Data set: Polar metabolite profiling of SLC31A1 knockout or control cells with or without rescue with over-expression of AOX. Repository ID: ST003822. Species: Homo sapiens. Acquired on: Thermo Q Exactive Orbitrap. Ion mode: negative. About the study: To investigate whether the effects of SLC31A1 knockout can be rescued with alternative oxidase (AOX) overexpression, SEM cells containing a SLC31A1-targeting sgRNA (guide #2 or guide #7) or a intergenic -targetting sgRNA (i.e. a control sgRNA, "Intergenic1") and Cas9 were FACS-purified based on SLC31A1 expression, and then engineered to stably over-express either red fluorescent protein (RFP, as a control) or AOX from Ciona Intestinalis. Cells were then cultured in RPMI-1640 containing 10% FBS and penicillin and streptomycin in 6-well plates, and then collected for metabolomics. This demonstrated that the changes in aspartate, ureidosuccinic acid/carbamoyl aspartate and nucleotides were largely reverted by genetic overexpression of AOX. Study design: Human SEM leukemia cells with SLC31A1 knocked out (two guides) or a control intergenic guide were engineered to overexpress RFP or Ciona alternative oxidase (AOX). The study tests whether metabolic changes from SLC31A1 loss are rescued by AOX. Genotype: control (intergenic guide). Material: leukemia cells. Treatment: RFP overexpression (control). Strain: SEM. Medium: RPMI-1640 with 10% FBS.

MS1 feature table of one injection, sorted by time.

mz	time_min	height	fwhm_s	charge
395.045	7.75	1.1e5	7	-
102.976	7.75	9.8e4	9	-
230.067	7.75	9.2e4	15	-
382.965	7.75	7.1e4	6	-
413.095	7.75	7.1e4	16	-
421.080	7.75	7.1e4	15	-
459.100	7.77	1.3e5	22	-
377.035	7.78	2.3e5	8	-
305.024	7.78	1.3e5	10	-
337.078	7.78	1.0e5	6	-
447.077	7.78	9.1e4	17	-
397.063	7.78	7.6e4	16	-
230.987	7.78	6.7e4	12	-
335.086	7.80	1.5e5	9	-
335.002	7.80	1.4e5	12	-
328.061	7.80	1.1e6	10	-
228.994	7.80	1.0e6	27	1
365.085	7.80	2.1e5	4	-
166.033	7.80	2.1e5	6	-
189.021	7.80	1.9e5	12	-
266.999	7.80	1.9e5	15	-
341.074	7.80	1.3e5	16	-
85.010	7.80	1.2e5	9	-
273.061	7.80	1.0e5	12	-
116.983	7.80	9.8e4	20	-
297.039	7.80	9.5e4	6	-
489.089	7.80	9.0e4	6	-
313.034	7.80	8.8e4	3	-
290.057	7.82	2.7e5	7	-
359.084	7.82	1.1e5	7	-
291.053	7.83	1.0e6	9	1
219.051	7.83	9.9e5	19	-
201.052	7.83	8.4e5	12	-
366.073	7.83	8.0e5	6	-
446.991	7.83	7.1e5	7	1
369.086	7.83	3.5e5	9	1
515.035	7.83	3.0e5	7	1
267.072	7.83	2.3e5	11	-
124.988	7.83	2.1e5	28	-
365.014	7.83	1.8e5	13	1
441.089	7.83	1.8e5	21	-
247.063	7.83	1.8e5	10	-
399.096	7.83	1.6e5	4	-
102.999	7.83	1.4e5	11	-
293.069	7.83	1.3e5	12	-
231.032	7.83	1.1e5	9	-
325.058	7.83	9.7e4	3	-
443.105	7.83	9.6e4	4	-
247.027	7.83	9.4e4	6	-
478.074	7.83	9.2e4	3	-
244.023	7.83	9.2e4	4	-
397.010	7.83	8.2e4	12	-
275.022	7.83	8.0e4	7	-
383.084	7.85	1.1e5	4	-
426.096	7.85	7.7e4	3	-
307.086	7.87	8.5e4	7	-
307.012	7.87	6.9e4	9	-
196.055	7.88	7.9e5	13	-
487.040	7.88	4.2e5	7	1
211.002	7.88	4.1e5	13	-
418.996	7.88	3.1e5	6	1
73.029	7.88	2.2e5	25	-
353.037	7.88	2.0e5	15	-
220.984	7.88	2.0e5	12	-
340.079	7.88	1.8e5	12	-
405.086	7.88	1.5e5	4	-
394.009	7.88	1.4e5	10	-
535.053	7.88	1.3e5	10	-
449.007	7.88	1.3e5	4	-
222.981	7.88	1.1e5	9	-
350.976	7.88	1.0e5	4	-
325.998	7.88	9.6e4	4	-
280.983	7.88	8.3e4	4	-
135.022	7.90	1.4e6	10	-
185.010	7.90	1.1e6	16	-
263.058	7.90	9.5e5	9	1
316.991	7.90	6.5e5	11	-
249.043	7.90	5.0e5	9	-
229.977	7.90	4.5e5	7	-
262.065	7.90	4.1e5	7	-
376.051	7.90	4.0e5	28	-
197.808	7.90	3.7e5	10	-
377.073	7.90	3.2e5	16	-
449.075	7.90	2.2e5	7	-
351.056	7.90	2.1e5	9	-
371.030	7.90	2.1e5	10	1
374.113	7.90	1.6e5	4	-
387.058	7.90	1.5e5	4	-
489.055	7.90	1.2e5	4	-
99.009	7.93	1.0e6	9	-
163.080	7.93	7.9e5	9	-
323.008	7.93	4.9e5	5	1
338.078	7.93	4.7e5	8	-
459.045	7.93	3.9e5	6	1
133.014	7.93	3.7e5	30	-
295.013	7.93	2.5e5	6	-
127.999	7.93	2.1e5	6	-
343.035	7.93	2.1e5	6	-
325.024	7.93	1.7e5	4	-
431.051	7.93	1.5e5	4	-
321.047	7.95	9.3e5	19	-
189.041	7.95	4.1e5	9	-
189.004	7.95	3.8e5	41	-
86.025	7.95	3.2e5	41	-
101.005	7.95	3.2e5	6	-
354.069	7.95	2.9e5	13	-
391.001	7.95	2.7e5	6	-
326.073	7.95	2.4e5	4	-
357.068	7.95	2.1e5	10	-
246.047	7.95	1.7e5	7	-
330.021	7.95	1.7e5	6	-
229.035	7.95	1.6e5	4	-
276.073	7.95	1.3e5	4	-
274.055	7.95	1.3e5	10	-
485.030	7.95	1.3e5	4	-
317.995	7.95	1.2e5	4	-
302.052	7.95	1.2e5	4	-
331.089	7.95	1.2e5	4	-
248.047	7.95	1.1e5	10	-
320.999	7.98	1.4e6	10	1
249.025	7.98	1.3e6	48	-
155.000	7.98	6.7e5	13	-
72.993	7.98	4.6e5	18	-
361.078	7.98	3.5e5	16	-
335.061	7.98	2.4e5	13	-
343.052	7.98	2.3e5	12	-
291.072	7.98	2.2e5	7	-
315.057	7.98	1.9e5	7	-
230.987	7.98	1.3e5	4	-
244.023	7.98	1.2e5	4	-
352.070	7.98	1.2e5	6	-
260.050	7.98	1.2e5	4	-
403.556	7.98	1.1e5	13	-
380.090	7.98	1.0e5	4	-
382.984	7.98	1.0e5	3	-
226.013	8.00	9.7e5	29	-
149.046	8.00	5.2e5	18	-
322.048	8.00	2.2e5	18	-
375.058	8.00	1.9e5	4	-
289.056	8.00	1.6e5	4	-
223.046	8.00	1.5e5	4	-
312.067	8.00	1.5e5	4	-
229.997	8.00	1.5e5	4	-
273.062	8.00	1.2e5	4	-
210.983	8.02	6.6e5	30	-
331.029	8.02	2.8e5	22	-
423.079	8.02	1.6e5	4	-
315.035	8.02	1.3e5	9	-
214.997	8.05	1.4e6	9	-
292.040	8.05	1.2e6	10	1
336.058	8.05	9.3e5	12	-
155.000	8.05	5.1e5	6	-
196.986	8.05	4.3e5	9	-
305.016	8.05	3.8e5	9	-
214.013	8.05	3.3e5	6	-
323.080	8.05	2.7e5	10	-
86.001	8.05	2.7e5	7	-
469.031	8.05	2.4e5	4	-
273.073	8.05	2.2e5	13	-
351.094	8.05	1.8e5	16	-
324.047	8.05	1.6e5	4	-
306.021	8.05	1.4e5	4	-
318.052	8.05	1.3e5	4	-
230.987	8.05	1.3e5	4	-
383.048	8.07	1.2e6	9	-
118.051	8.07	8.5e5	22	-
154.015	8.07	7.8e5	66	-
345.028	8.07	4.9e5	11	-
228.010	8.07	3.8e5	4	-
364.058	8.07	3.4e5	10	-
390.036	8.07	3.3e5	6	-
248.974	8.07	3.1e5	4	-
395.064	8.07	3.0e5	9	1
320.063	8.07	2.9e5	9	-
404.044	8.07	2.4e5	6	-
497.025	8.07	1.9e5	4	-
393.069	8.07	1.7e5	4	-
405.030	8.07	1.7e5	4	-
381.031	8.07	1.6e5	4	-
349.059	8.07	1.5e5	15	-
237.125	8.07	1.5e5	4	-
222.992	8.07	1.5e5	4	-
437.105	8.07	1.5e5	4	-
586.995	8.09	1.6e5	6	-
263.089	8.09	8.9e4	4	-
276.988	8.09	8.0e4	6	-
391.033	8.10	1.4e6	9	1
362.041	8.10	8.4e5	10	-
130.023	8.10	7.5e5	13	-
257.982	8.10	7.4e5	3	-
323.044	8.10	5.0e5	20	-
216.994	8.10	4.5e5	15	-
124.988	8.10	2.7e5	6	-
375.999	8.10	2.7e5	7	-
379.033	8.10	2.4e5	9	-
349.015	8.10	2.0e5	4	-
374.082	8.10	1.9e5	14	-
247.995	8.10	1.9e5	6	-
259.985	8.10	1.7e5	4	-
287.054	8.10	1.5e5	4	-
